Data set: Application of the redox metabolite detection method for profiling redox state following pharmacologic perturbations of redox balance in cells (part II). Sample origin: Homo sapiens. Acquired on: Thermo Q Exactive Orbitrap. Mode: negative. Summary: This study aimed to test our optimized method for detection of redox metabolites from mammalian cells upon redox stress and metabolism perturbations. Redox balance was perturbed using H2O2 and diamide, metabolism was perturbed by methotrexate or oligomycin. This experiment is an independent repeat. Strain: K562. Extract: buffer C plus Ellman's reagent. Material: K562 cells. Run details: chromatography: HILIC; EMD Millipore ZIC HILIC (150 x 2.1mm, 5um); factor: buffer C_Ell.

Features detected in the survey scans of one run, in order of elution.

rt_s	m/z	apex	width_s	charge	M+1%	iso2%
157	187.098	8.9e4	32	-	-	-
157	166.985	6.9e4	17	-	-	-
157	225.981	6.5e4	5	-	-	-
157	429.023	6.3e4	19	-	-	-
157	167.005	5.8e4	13	-	-	-
159	373.066	6.6e4	17	-	-	-
160	136.994	4.5e5	24	-	-	-
160	74.025	2.6e5	15	-	-	-
160	178.984	2.6e5	11	-	-	-
160	370.083	9.9e4	11	-	-	-
160	214.049	8.9e4	13	-	-	-
160	219.969	7.7e4	15	-	-	-
160	236.125	7.1e4	12	-	-	-
160	220.147	6.9e4	9	-	-	-
160	227.140	6.6e4	11	-	-	-
160	516.182	6.2e4	11	-	-	-
162	513.155	3.9e5	28	1	22	-
162	195.004	3.1e5	75	-	-	-
162	165.056	2.1e5	15	-	-	-
162	413.943	1.2e5	12	-	-	-
162	264.161	1.2e5	42	-	-	-
162	179.003	1.1e5	11	-	-	-
162	218.985	7.4e4	17	-	-	-
162	139.023	6.7e4	19	-	-	-
162	222.971	6.1e4	4	-	-	-
162	90.971	6.1e4	24	-	-	-
162	150.999	6.0e4	37	-	-	-
164	158.082	5.1e5	19	-	-	-
164	253.061	2.5e5	11	-	-	-
164	178.984	2.5e5	19	-	-	-
164	220.065	2.2e5	16	1	14	-
164	210.023	1.8e5	13	-	-	-
164	83.014	1.5e5	11	-	-	-
164	135.045	1.1e5	22	-	-	-
164	102.056	9.1e4	17	-	-	-
164	221.946	8.3e4	5	-	-	-
164	253.145	7.6e4	6	-	-	-
164	185.082	7.1e4	45	-	-	-
164	393.042	6.5e4	11	-	-	-
164	126.905	6.3e4	9	-	-	-
166	126.012	9.3e5	13	-	-	-
166	128.009	3.0e5	11	-	-	-
166	296.083	2.6e5	14	-	-	-
166	135.051	2.3e5	17	-	-	-
166	241.120	1.2e5	14	-	-	-
166	758.577	1.1e5	9	-	-	-
166	254.698	1.0e5	11	-	-	-
166	380.065	9.4e4	11	-	-	-
166	162.993	8.4e4	54	-	-	-
166	429.629	6.3e4	9	-	-	-
166	196.025	6.2e4	19	-	-	-
168	150.002	2.5e5	71	-	-	-
168	72.009	2.3e5	9	-	-	-
168	170.009	2.0e5	11	-	-	-
168	149.994	1.5e5	30	-	-	-
168	135.002	1.0e5	15	-	-	-
168	144.111	1.0e5	43	-	-	-
168	78.011	9.7e4	22	-	-	-
168	340.204	9.6e4	46	-	-	-
168	318.065	8.8e4	13	-	-	-
168	520.072	8.7e4	12	1	48	-
168	384.964	8.5e4	6	-	-	-
168	470.950	7.7e4	8	-	-	-
168	228.932	7.0e4	10	-	-	-
168	444.055	6.9e4	6	-	-	-
168	370.973	6.2e4	13	-	-	-
168	130.017	5.8e4	13	-	-	-
168	227.129	5.8e4	9	-	-	-
170	174.102	4.1e5	13	-	-	-
170	129.044	2.5e5	11	-	-	-
170	144.030	1.8e5	19	-	-	-
170	121.983	1.4e5	69	-	-	-
170	188.939	1.1e5	50	-	-	-
170	273.091	9.9e4	5	-	-	-
170	114.056	8.2e4	21	-	-	-
170	168.050	8.0e4	30	-	-	-
170	192.013	7.0e4	11	-	-	-
170	103.999	6.8e4	9	-	-	-
170	154.015	6.7e4	17	-	-	-
170	344.036	6.1e4	6	-	-	-
172	179.992	2.5e5	71	-	-	-
172	209.046	1.5e5	15	-	-	-
172	84.009	1.3e5	30	-	-	-
172	172.073	1.2e5	15	-	-	-
172	242.013	8.0e4	12	-	-	-
172	207.139	6.8e4	22	-	-	-
172	348.978	6.1e4	9	-	-	-
175	188.987	3.6e5	11	-	-	-
175	122.007	2.1e5	69	-	-	-
175	407.002	1.5e5	19	1	9	-
175	165.993	1.3e5	69	-	-	-
175	116.960	1.0e5	58	-	-	-
175	123.056	9.3e4	15	-	-	-
175	224.987	9.2e4	9	-	-	-
175	105.020	8.3e4	24	-	-	-
175	139.023	7.8e4	15	-	-	-
175	310.003	6.3e4	13	-	-	-
177	101.061	7.4e5	28	-	-	-
177	284.957	1.7e5	19	-	-	-
177	149.994	1.6e5	32	-	-	-
177	156.067	1.3e5	13	-	-	-
177	219.969	1.0e5	34	-	-	-
177	218.985	9.9e4	24	-	-	-
177	135.945	9.8e4	52	-	-	-
177	100.041	9.3e4	9	-	-	-
177	267.233	6.9e4	6	-	-	-
177	199.098	6.4e4	15	-	-	-
177	159.103	6.3e4	37	-	-	-
178	397.948	3.9e5	19	-	-	-
179	468.954	6.6e5	46	1	24	-
179	194.011	6.5e5	88	-	-	-
179	125.036	6.2e5	13	-	-	-
179	134.061	4.0e5	15	-	-	-
179	170.995	3.5e5	75	-	-	-
179	179.989	3.2e5	80	-	-	-
179	190.055	3.1e5	15	-	-	-
179	465.073	3.0e5	11	1	27	-
179	178.985	2.7e5	19	-	-	-
179	179.000	2.4e5	22	-	-	-
179	188.093	2.3e5	19	-	-	-
179	122.968	1.6e5	50	-	-	-
179	200.033	1.5e5	13	-	-	-
179	306.965	1.4e5	41	-	-	-
179	177.092	1.3e5	86	-	-	-
179	95.980	1.1e5	78	-	-	-
179	167.058	1.0e5	54	-	-	-
179	171.067	1.0e5	78	-	-	-
179	113.036	8.8e4	9	-	-	-
179	795.563	8.6e4	15	-	-	-
179	185.155	8.2e4	13	-	-	-
179	172.041	7.6e4	11	-	-	-
179	214.072	7.1e4	11	-	-	-
179	94.993	6.5e4	47	-	-	-
179	434.070	6.5e4	22	-	-	-
179	114.934	6.2e4	19	-	-	-
179	292.029	5.9e4	13	-	-	-
179	141.092	5.7e4	9	-	-	-
181	91.022	9.6e5	17	-	-	-
181	161.990	8.6e5	86	-	-	-
181	136.994	5.4e5	71	-	-	-
181	442.933	1.3e5	14	1	24	-
181	423.124	1.2e5	17	1	28	-
181	223.029	1.1e5	15	-	-	-
181	241.083	9.0e4	8	-	-	-
181	133.087	7.9e4	11	-	-	-
181	137.036	7.5e4	22	-	-	-
181	201.113	6.9e4	24	-	-	-
181	424.023	6.9e4	13	1	10	-
181	248.973	6.5e4	15	-	-	-
181	327.181	6.2e4	15	-	-	-
181	335.017	6.2e4	28	-	-	-
181	167.005	5.8e4	13	-	-	-
183	175.025	3.6e5	99	-	-	-
183	188.036	2.4e5	13	-	-	-
183	96.970	1.6e5	75	-	-	-
183	144.046	8.7e4	13	-	-	-
183	166.985	8.3e4	26	-	-	-
183	255.051	7.0e4	9	-	-	-
183	368.967	6.9e4	11	-	-	-
183	111.020	6.7e4	9	-	-	-
183	169.087	6.3e4	11	-	-	-
183	125.024	6.3e4	11	-	-	-
183	220.147	6.0e4	10	-	-	-
184	275.980	1.2e5	14	-	-	-
185	178.984	2.6e5	11	-	-	-
185	165.078	1.8e5	9	-	-	-
185	315.079	9.0e4	16	-	-	-
185	850.615	8.6e4	11	-	-	-
185	832.612	8.4e4	9	-	-	-
185	220.019	8.1e4	27	-	-	-
185	320.101	7.8e4	6	-	-	-
185	249.150	6.6e4	6	-	-	-
185	267.091	6.5e4	4	-	-	-
187	366.971	7.9e5	13	-	-	-
187	328.152	2.3e5	21	1	34	-
187	415.008	1.8e5	16	1	26	-
187	165.997	1.6e5	60	-	-	-
187	105.936	1.3e5	26	-	-	-
187	130.931	1.3e5	24	-	-	-
187	379.144	1.2e5	16	-	-	-
187	123.902	1.0e5	24	-	-	-
187	322.981	8.8e4	11	-	-	-
187	161.046	8.1e4	19	-	-	-
187	245.093	8.1e4	13	-	-	-
187	107.934	8.0e4	15	-	-	-
187	155.000	6.9e4	17	-	-	-
187	324.950	6.3e4	32	-	-	-
187	244.946	5.8e4	9	-	-	-
189	320.881	5.7e4	21	-	-	-
190	322.908	7.3e5	32	1	15	-
190	118.005	2.7e5	92	-	-	-
190	178.984	2.3e5	22	-	-	-
190	353.027	1.9e5	13	-	-	-
190	365.082	1.7e5	18	1	21	-
190	298.003	1.2e5	11	-	-	-
190	148.024	1.2e5	58	-	-	-
190	143.916	9.8e4	22	-	-	-
190	238.109	8.3e4	5	-	-	-
190	292.192	7.2e4	6	-	-	-
190	132.930	7.1e4	9	-	-	-
